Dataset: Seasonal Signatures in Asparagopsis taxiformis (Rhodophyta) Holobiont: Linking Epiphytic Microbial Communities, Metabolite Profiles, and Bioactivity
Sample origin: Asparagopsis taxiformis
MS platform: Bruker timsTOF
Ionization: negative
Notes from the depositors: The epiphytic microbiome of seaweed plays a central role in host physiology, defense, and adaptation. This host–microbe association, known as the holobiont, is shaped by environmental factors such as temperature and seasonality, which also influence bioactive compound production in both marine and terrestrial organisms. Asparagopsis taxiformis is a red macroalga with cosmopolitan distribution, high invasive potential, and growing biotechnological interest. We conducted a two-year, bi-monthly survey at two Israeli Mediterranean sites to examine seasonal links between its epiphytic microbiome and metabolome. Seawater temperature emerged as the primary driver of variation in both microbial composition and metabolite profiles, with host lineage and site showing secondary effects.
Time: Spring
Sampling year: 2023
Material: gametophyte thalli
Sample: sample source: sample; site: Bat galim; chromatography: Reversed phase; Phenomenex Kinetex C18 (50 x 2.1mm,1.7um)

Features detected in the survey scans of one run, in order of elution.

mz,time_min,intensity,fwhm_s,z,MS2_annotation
244.8286,0.53,1.7e5,5,-,
242.8307,0.53,9.3e4,5,-,
246.8267,0.53,8.9e4,5,-,
346.7386,0.53,5.7e4,9,-,
348.7362,0.53,5.2e4,9,-,
130.8909,0.53,4.3e4,7,-,
256.8287,0.53,4.2e4,7,-,
390.7515,0.53,3.9e4,7,-,
181.0545,0.53,3.4e4,5,-,
254.8311,0.53,2.9e4,7,-,
466.7681,0.53,2.5e4,9,-,
442.6794,0.53,2.4e4,7,-,
346.7794,0.53,2.1e4,7,-,
388.7530,0.53,2.0e4,7,-,
252.8338,0.53,2.0e4,7,-,
292.8150,0.53,2.0e4,7,-,
392.7499,0.53,2.0e4,7,-,
362.7525,0.53,1.9e4,7,-,
440.6812,0.53,1.8e4,7,-,
192.8965,0.53,1.7e4,7,-,
350.7341,0.53,1.7e4,9,-,
190.8983,0.53,1.7e4,7,-,
538.6639,0.53,1.6e4,7,-,
416.7838,0.53,1.6e4,9,-,
444.6773,0.53,1.5e4,7,-,
360.7554,0.53,1.5e4,7,-,
246.8554,0.53,1.4e4,7,-,
348.7550,0.53,1.3e4,7,-,
394.7232,0.53,1.3e4,5,-,
536.6650,0.53,1.2e4,7,-,
486.6697,0.53,1.2e4,7,-,
540.6626,0.53,1.1e4,7,-,
320.8141,0.53,9.8e3,9,-,
126.9186,0.53,9.0e3,7,-,
174.9044,0.53,8.6e3,7,-,
392.7267,0.53,8.3e3,5,-,
250.7545,0.53,8.3e3,5,-,
302.7901,0.53,8.1e3,12,-,
296.8237,0.53,7.8e3,9,-,
288.7383,0.53,7.3e3,12,-,
120.9104,0.53,6.4e3,10,-,
234.9075,0.53,6.4e3,7,-,
126.9054,0.56,4.0e6,9,-,
380.7151,0.56,1.1e6,19,-,
230.8118,0.56,3.5e4,10,-,
228.8138,0.56,3.4e4,10,-,
228.8335,0.56,2.3e4,9,-,
322.8104,0.56,2.0e4,10,-,
188.9059,0.56,2.0e4,10,-,
247.9798,0.56,1.8e4,10,-,
286.7397,0.56,1.5e4,14,-,
226.8339,0.56,1.3e4,10,-,
324.8094,0.56,1.2e4,9,-,
468.7664,0.56,1.2e4,7,-,
464.7704,0.56,1.2e4,7,-,
230.8316,0.56,1.2e4,10,-,
370.7961,0.56,9.8e3,7,-,
368.7983,0.56,9.8e3,7,-,
522.5886,0.56,9.0e3,7,-,
520.5903,0.56,8.5e3,7,-,
375.8924,0.56,7.7e3,7,-,
223.8584,0.56,7.7e3,10,-,
271.8449,0.59,2.4e4,7,-,
225.8564,0.59,7.2e3,10,-,
200.8385,0.61,1.1e4,14,-,
276.8002,0.66,8.7e4,18,-,
201.0261,0.66,2.7e4,14,1,
174.9929,0.69,1.1e4,34,-,
217.0037,0.74,6.7e4,38,-,
228.8513,0.78,1.4e4,24,-,
230.8492,0.80,2.7e4,24,-,
232.8473,0.82,1.3e4,21,-,
258.8441,0.92,2.4e4,39,1,
256.8464,0.92,1.2e4,44,-,
204.8653,2.23,1.0e4,46,-,
202.8677,2.35,6.6e3,50,-,
246.8174,3.55,1.7e4,68,-,
248.8153,3.62,3.7e4,66,1,
294.8444,3.86,6.5e3,45,-,
274.8214,3.94,1.2e4,29,-,
276.8189,3.96,7.2e3,28,-,
290.7671,4.37,1.3e4,49,-,
296.7611,4.37,1.2e4,52,-,
292.7651,4.41,3.7e4,53,-,
294.7631,4.41,3.7e4,55,-,
180.8274,4.56,1.5e4,260,-,
284.7741,4.56,1.3e4,18,-,
282.7765,4.58,1.5e4,17,-,
184.8233,4.77,1.4e4,234,-,
280.8288,4.79,1.8e4,9,-,
278.8307,4.79,8.7e3,10,-,
440.6639,4.79,8.4e3,9,-,
282.8269,4.79,8.2e3,10,-,
328.7240,4.90,1.4e5,20,1,
326.7261,4.92,1.1e5,22,1,
324.7283,4.92,3.4e4,20,1,
182.8254,4.92,3.0e4,249,-,
332.7194,4.92,1.1e4,20,-,
116.8935,4.92,8.3e3,24,-,
114.8959,4.92,6.8e3,22,-,
434.7741,5.01,1.9e4,7,-,
432.7765,5.01,1.8e4,7,-,
388.7861,5.01,1.4e4,5,-,
390.7846,5.01,1.4e4,7,-,
430.7787,5.01,6.6e3,7,-,
472.7713,5.10,6.5e3,8,-,
230.8117,5.15,8.5e3,204,-,
138.9404,5.18,3.7e4,10,-,
140.9383,5.18,3.4e4,8,-,
124.9246,5.18,1.8e4,10,-,
126.9224,5.18,1.7e4,10,-,
335.0524,5.18,6.3e3,8,-,
379.0424,5.18,6.2e3,8,-,
228.8138,5.20,8.6e3,206,-,
158.8454,5.31,1.3e5,54,-,
162.8414,5.31,1.2e5,54,-,
239.0783,5.31,1.4e4,34,-,
378.7299,5.31,1.0e4,7,-,
376.7319,5.31,1.0e4,7,-,
458.6567,5.31,7.6e3,7,-,
230.8315,5.31,7.0e3,37,-,
456.6590,5.31,6.1e3,7,-,
368.6777,5.33,5.0e4,42,-,
372.6736,5.36,3.0e5,40,1,
160.8434,5.36,2.5e5,54,-,
376.6695,5.36,4.8e4,40,-,
228.8335,5.36,1.4e4,43,-,
370.6756,5.40,2.1e5,40,1,
226.8354,5.40,7.9e3,36,-,
418.6783,5.40,7.5e3,36,-,
418.2006,5.42,4.1e4,9,1,
293.1767,5.48,9.2e4,7,1,
482.6742,5.48,6.3e4,7,1,
480.6765,5.48,4.4e4,7,-,
157.1237,5.48,3.1e4,7,1,
236.1061,5.48,3.0e4,7,1,
221.1551,5.48,1.8e4,8,-,
478.6781,5.48,1.2e4,7,-,
486.6705,5.48,1.0e4,7,-,
164.0721,5.50,5.5e4,7,1,C9H10NO2-
492.5948,5.55,4.5e4,8,1,
490.5970,5.55,2.2e4,8,-,
496.5909,5.55,2.0e4,8,-,
498.6513,5.61,9.3e3,7,-,
500.6497,5.61,6.3e3,6,-,
402.6664,5.67,7.4e3,8,-,
400.6687,5.69,1.2e4,9,-,
398.6708,5.69,8.8e3,8,-,
540.5814,5.75,7.6e4,7,1,
538.5835,5.75,5.4e4,7,1,
536.5860,5.75,1.4e4,7,-,
544.5787,5.75,1.3e4,7,-,
428.7448,5.75,8.4e3,6,-,
638.5823,5.78,9.5e3,7,-,
510.6696,5.78,9.5e3,7,-,
512.6675,5.78,7.8e3,7,-,
430.7428,5.78,7.7e3,6,-,
508.6717,5.78,7.4e3,7,-,
636.5850,5.78,6.9e3,7,-,
640.5800,5.78,6.2e3,6,-,
624.6499,5.82,3.7e4,21,1,
622.6517,5.82,1.3e4,21,-,
628.6462,5.82,1.2e4,21,1,
623.6535,5.82,1.1e4,19,-,
406.8087,5.82,7.8e3,21,1,
466.6621,5.84,6.6e3,6,-,
546.5923,5.84,6.3e3,9,-,
576.6822,5.86,1.3e4,7,1,
446.6567,5.86,1.3e4,8,-,
448.6547,5.86,1.2e4,8,-,
574.6842,5.86,9.1e3,7,1,
468.6589,5.86,8.9e3,9,-,
380.7150,5.89,1.1e4,100,-,
514.6465,5.93,9.7e3,6,-,
516.6447,5.93,8.2e3,7,-,
167.1082,5.98,2.7e4,7,1,
138.9404,6.02,1.0e4,11,-,
140.9383,6.02,9.1e3,11,-,
124.9246,6.04,1.5e4,8,-,
126.9222,6.04,1.4e4,8,-,
516.6583,6.04,6.1e3,5,-,
195.1396,6.06,2.7e4,6,1,
171.1393,6.06,1.5e4,8,-,
239.1293,6.06,8.9e3,6,-,
361.2428,6.09,1.7e4,14,1,
400.9800,6.09,7.0e3,8,-,
259.1922,6.11,2.2e4,30,1,
732.9406,6.15,2.5e4,12,1,
572.5040,6.15,1.3e4,11,-,
570.5060,6.15,8.4e3,11,-,
574.5020,6.15,8.3e3,11,-,
666.5099,6.15,7.0e3,6,-,
812.8668,6.15,6.3e3,11,1,
194.0826,6.17,1.7e4,6,-,
277.1816,6.17,9.7e3,7,1,
460.6720,6.21,3.2e4,6,1,
458.6738,6.21,2.5e4,6,-,
464.6676,6.21,6.4e3,7,-,
326.9070,6.27,8.2e3,13,-,
235.1219,6.29,1.5e4,7,-,
